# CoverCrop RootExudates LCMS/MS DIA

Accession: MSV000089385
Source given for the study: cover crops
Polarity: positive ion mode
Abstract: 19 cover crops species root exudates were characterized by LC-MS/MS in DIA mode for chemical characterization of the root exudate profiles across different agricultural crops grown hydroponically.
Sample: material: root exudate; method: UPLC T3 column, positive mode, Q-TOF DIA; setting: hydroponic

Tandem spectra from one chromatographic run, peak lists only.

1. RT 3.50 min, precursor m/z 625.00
mass_to_charge=249.1966; abundance=100 / mass_to_charge=394.2316; abundance=48 / mass_to_charge=151.1234; abundance=26 / mass_to_charge=167.1182; abundance=25 / mass_to_charge=69.0451; abundance=18 / mass_to_charge=250.1998; abundance=17 / mass_to_charge=392.1890; abundance=13 / mass_to_charge=506.3318; abundance=10 / mass_to_charge=395.2342; abundance=9 / mass_to_charge=433.2040; abundance=8 / mass_to_charge=407.1888; abundance=8 / mass_to_charge=84.9601; abundance=7 / mass_to_charge=231.1859; abundance=7 / mass_to_charge=114.0916; abundance=6 / mass_to_charge=283.1562; abundance=6 / mass_to_charge=319.1727; abundance=6 / mass_to_charge=479.2847; abundance=6 / mass_to_charge=279.0939; abundance=5.

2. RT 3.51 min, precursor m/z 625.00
mass_to_charge=249.1968; abundance=100 / mass_to_charge=394.2317; abundance=44 / mass_to_charge=167.1181; abundance=26 / mass_to_charge=151.1232; abundance=23 / mass_to_charge=250.1999; abundance=17 / mass_to_charge=69.0449; abundance=16 / mass_to_charge=392.1900; abundance=14 / mass_to_charge=407.1893; abundance=10 / mass_to_charge=506.3308; abundance=10 / mass_to_charge=433.2046; abundance=10 / mass_to_charge=395.2350; abundance=8 / mass_to_charge=84.9598; abundance=7 / mass_to_charge=319.1732; abundance=7 / mass_to_charge=231.1859; abundance=7 / mass_to_charge=283.1569; abundance=7 / mass_to_charge=114.0917; abundance=6 / mass_to_charge=407.2629; abundance=6 / mass_to_charge=225.1971; abundance=6.

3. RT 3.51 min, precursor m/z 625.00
mass_to_charge=249.1970; abundance=100 / mass_to_charge=394.2318; abundance=39 / mass_to_charge=167.1183; abundance=28 / mass_to_charge=151.1231; abundance=21 / mass_to_charge=250.2001; abundance=17 / mass_to_charge=392.1901; abundance=16 / mass_to_charge=69.0451; abundance=15 / mass_to_charge=407.1887; abundance=12 / mass_to_charge=506.3313; abundance=11 / mass_to_charge=433.2051; abundance=9 / mass_to_charge=84.9602; abundance=9 / mass_to_charge=319.1731; abundance=8 / mass_to_charge=407.2624; abundance=8 / mass_to_charge=395.2349; abundance=7 / mass_to_charge=231.1869; abundance=7 / mass_to_charge=283.1578; abundance=7 / mass_to_charge=225.1981; abundance=7 / mass_to_charge=539.1779; abundance=6.

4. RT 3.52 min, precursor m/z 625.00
mass_to_charge=249.1971; abundance=100 / mass_to_charge=394.2314; abundance=34 / mass_to_charge=167.1181; abundance=28 / mass_to_charge=151.1232; abundance=18 / mass_to_charge=392.1902; abundance=17 / mass_to_charge=250.2003; abundance=16 / mass_to_charge=69.0451; abundance=15 / mass_to_charge=407.1896; abundance=13 / mass_to_charge=506.3320; abundance=11 / mass_to_charge=319.1727; abundance=9 / mass_to_charge=407.2623; abundance=8 / mass_to_charge=539.1759; abundance=8 / mass_to_charge=84.9601; abundance=8 / mass_to_charge=433.2055; abundance=8 / mass_to_charge=231.1867; abundance=8 / mass_to_charge=91.0547; abundance=7 / mass_to_charge=395.2343; abundance=6 / mass_to_charge=283.1580; abundance=6.

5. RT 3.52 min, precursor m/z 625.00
mass_to_charge=249.1967; abundance=100 / mass_to_charge=394.2314; abundance=33 / mass_to_charge=167.1183; abundance=29 / mass_to_charge=151.1234; abundance=18 / mass_to_charge=250.2004; abundance=17 / mass_to_charge=392.1900; abundance=15 / mass_to_charge=69.0450; abundance=15 / mass_to_charge=407.1894; abundance=13 / mass_to_charge=506.3307; abundance=12 / mass_to_charge=319.1728; abundance=9 / mass_to_charge=231.1863; abundance=8 / mass_to_charge=84.9603; abundance=8 / mass_to_charge=433.2043; abundance=7 / mass_to_charge=539.1774; abundance=7 / mass_to_charge=407.2628; abundance=7 / mass_to_charge=114.0919; abundance=6 / mass_to_charge=283.1570; abundance=6 / mass_to_charge=395.2344; abundance=6.

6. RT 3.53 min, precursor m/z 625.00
mass_to_charge=249.1968; abundance=100 / mass_to_charge=394.2315; abundance=30 / mass_to_charge=167.1181; abundance=28 / mass_to_charge=250.2000; abundance=17 / mass_to_charge=151.1233; abundance=16 / mass_to_charge=392.1908; abundance=15 / mass_to_charge=69.0454; abundance=14 / mass_to_charge=407.1893; abundance=14 / mass_to_charge=506.3322; abundance=12 / mass_to_charge=319.1734; abundance=7 / mass_to_charge=231.1859; abundance=7 / mass_to_charge=433.2049; abundance=7 / mass_to_charge=84.9604; abundance=7 / mass_to_charge=348.1899; abundance=6 / mass_to_charge=395.2356; abundance=6 / mass_to_charge=279.0941; abundance=6 / mass_to_charge=283.1571; abundance=6 / mass_to_charge=201.0470; abundance=5.

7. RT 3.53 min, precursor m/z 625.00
mass_to_charge=249.1970; abundance=100 / mass_to_charge=167.1183; abundance=31 / mass_to_charge=394.2313; abundance=28 / mass_to_charge=151.1232; abundance=16 / mass_to_charge=392.1896; abundance=16 / mass_to_charge=250.1999; abundance=16 / mass_to_charge=407.1891; abundance=15 / mass_to_charge=69.0451; abundance=15 / mass_to_charge=506.3318; abundance=11 / mass_to_charge=433.2047; abundance=7 / mass_to_charge=231.1862; abundance=7 / mass_to_charge=319.1721; abundance=7 / mass_to_charge=84.9605; abundance=7 / mass_to_charge=283.1570; abundance=6 / mass_to_charge=395.2343; abundance=5 / mass_to_charge=348.1881; abundance=5 / mass_to_charge=393.2002; abundance=5 / mass_to_charge=279.0935; abundance=5.

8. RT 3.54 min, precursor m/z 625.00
mass_to_charge=249.1969; abundance=100 / mass_to_charge=167.1183; abundance=29 / mass_to_charge=394.2315; abundance=25 / mass_to_charge=392.1897; abundance=20 / mass_to_charge=250.1999; abundance=17 / mass_to_charge=151.1234; abundance=17 / mass_to_charge=407.1890; abundance=15 / mass_to_charge=69.0452; abundance=14 / mass_to_charge=506.3311; abundance=10 / mass_to_charge=433.2039; abundance=8 / mass_to_charge=319.1728; abundance=7 / mass_to_charge=231.1864; abundance=6 / mass_to_charge=84.9603; abundance=6 / mass_to_charge=393.1981; abundance=6 / mass_to_charge=283.1566; abundance=5 / mass_to_charge=289.1634; abundance=5 / mass_to_charge=395.2342; abundance=5 / mass_to_charge=215.1265; abundance=4.

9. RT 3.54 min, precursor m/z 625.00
mass_to_charge=249.1971; abundance=100 / mass_to_charge=167.1183; abundance=28 / mass_to_charge=392.1897; abundance=24 / mass_to_charge=394.2312; abundance=23 / mass_to_charge=250.2002; abundance=18 / mass_to_charge=151.1236; abundance=16 / mass_to_charge=407.1898; abundance=14 / mass_to_charge=69.0453; abundance=14 / mass_to_charge=433.2052; abundance=7 / mass_to_charge=506.3311; abundance=7 / mass_to_charge=393.2000; abundance=7 / mass_to_charge=319.1727; abundance=6 / mass_to_charge=231.1861; abundance=6 / mass_to_charge=283.1573; abundance=5 / mass_to_charge=289.1628; abundance=5 / mass_to_charge=84.9601; abundance=5 / mass_to_charge=395.2351; abundance=4 / mass_to_charge=215.1268; abundance=4.

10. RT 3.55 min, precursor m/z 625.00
mass_to_charge=249.1973; abundance=100 / mass_to_charge=167.1185; abundance=30 / mass_to_charge=394.2314; abundance=25 / mass_to_charge=392.1902; abundance=23 / mass_to_charge=250.2007; abundance=18 / mass_to_charge=151.1233; abundance=16 / mass_to_charge=69.0449; abundance=13 / mass_to_charge=407.1895; abundance=13 / mass_to_charge=393.2026; abundance=8 / mass_to_charge=506.3322; abundance=7 / mass_to_charge=433.2054; abundance=6 / mass_to_charge=319.1729; abundance=5 / mass_to_charge=283.1571; abundance=5 / mass_to_charge=395.2346; abundance=4 / mass_to_charge=231.1867; abundance=4 / mass_to_charge=84.9601; abundance=4 / mass_to_charge=114.0923; abundance=4 / mass_to_charge=119.0496; abundance=4.

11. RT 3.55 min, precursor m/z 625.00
mass_to_charge=249.1970; abundance=100 / mass_to_charge=394.2309; abundance=32 / mass_to_charge=167.1184; abundance=29 / mass_to_charge=392.1899; abundance=18 / mass_to_charge=250.2001; abundance=18 / mass_to_charge=151.1234; abundance=17 / mass_to_charge=69.0451; abundance=15 / mass_to_charge=407.1890; abundance=13 / mass_to_charge=393.2059; abundance=10 / mass_to_charge=506.3318; abundance=7 / mass_to_charge=395.2345; abundance=6 / mass_to_charge=283.1571; abundance=6 / mass_to_charge=231.1858; abundance=5 / mass_to_charge=433.2042; abundance=4 / mass_to_charge=114.0915; abundance=4 / mass_to_charge=215.1266; abundance=4 / mass_to_charge=319.1720; abundance=4 / mass_to_charge=84.9602; abundance=4.

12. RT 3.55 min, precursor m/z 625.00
mass_to_charge=249.1967; abundance=100 / mass_to_charge=394.2305; abundance=40 / mass_to_charge=167.1181; abundance=30 / mass_to_charge=250.1998; abundance=17 / mass_to_charge=151.1233; abundance=16 / mass_to_charge=407.1889; abundance=16 / mass_to_charge=69.0449; abundance=14 / mass_to_charge=393.2078; abundance=14 / mass_to_charge=392.1895; abundance=12 / mass_to_charge=506.3312; abundance=8 / mass_to_charge=395.2342; abundance=8 / mass_to_charge=283.1566; abundance=6 / mass_to_charge=231.1855; abundance=4 / mass_to_charge=215.1261; abundance=4 / mass_to_charge=114.0917; abundance=4 / mass_to_charge=319.1718; abundance=4 / mass_to_charge=84.9600; abundance=4 / mass_to_charge=119.0504; abundance=3.
